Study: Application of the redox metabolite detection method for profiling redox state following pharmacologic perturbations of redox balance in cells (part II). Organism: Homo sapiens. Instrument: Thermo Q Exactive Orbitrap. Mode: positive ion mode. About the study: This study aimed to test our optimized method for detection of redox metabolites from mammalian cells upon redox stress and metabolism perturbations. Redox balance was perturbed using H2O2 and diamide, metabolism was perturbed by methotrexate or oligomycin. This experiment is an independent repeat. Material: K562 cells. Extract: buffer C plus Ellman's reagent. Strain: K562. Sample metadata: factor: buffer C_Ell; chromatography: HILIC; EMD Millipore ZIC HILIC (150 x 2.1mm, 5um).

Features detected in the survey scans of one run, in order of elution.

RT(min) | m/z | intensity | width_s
3.79 | 194.117 | 1.5e5 | 30
3.79 | 272.112 | 1.0e5 | 9
3.79 | 774.632 | 9.6e4 | 9
3.79 | 357.087 | 8.6e4 | 9
3.79 | 97.101 | 8.6e4 | 15
3.79 | 86.060 | 7.9e4 | 11
3.83 | 428.951 | 5.1e5 | 28
3.83 | 335.089 | 4.6e5 | 25
3.83 | 335.125 | 3.2e5 | 8
3.83 | 450.973 | 2.3e5 | 9
3.83 | 187.126 | 2.0e5 | 36
3.83 | 119.085 | 1.7e5 | 68
3.83 | 199.169 | 1.5e5 | 28
3.86 | 197.128 | 6.1e5 | 15
3.86 | 190.107 | 3.9e5 | 90
3.86 | 157.170 | 3.0e5 | 55
3.86 | 841.948 | 2.8e5 | 13
3.86 | 440.267 | 2.1e5 | 28
3.86 | 810.559 | 1.2e5 | 13
3.86 | 83.775 | 9.6e4 | 19
3.86 | 111.091 | 9.2e4 | 8
3.86 | 74.060 | 8.9e4 | 17
3.86 | 235.169 | 8.7e4 | 11
3.86 | 158.081 | 8.2e4 | 23
3.86 | 76.356 | 8.1e4 | 25
3.86 | 76.356 | 7.4e4 | 28
3.90 | 313.175 | 2.5e5 | 25
3.90 | 620.435 | 1.6e5 | 21
3.90 | 532.384 | 1.5e5 | 13
3.90 | 285.132 | 1.2e5 | 17
3.90 | 214.099 | 9.7e4 | 13
3.90 | 102.091 | 6.8e4 | 8
3.93 | 268.103 | 2.9e5 | 17
3.93 | 435.938 | 2.7e5 | 36
3.93 | 227.102 | 2.5e5 | 28
3.93 | 254.102 | 1.5e5 | 15
3.93 | 91.054 | 1.3e5 | 8
3.97 | 104.070 | 3.5e5 | 100
3.97 | 90.547 | 1.6e5 | 40
3.97 | 240.142 | 1.6e5 | 28
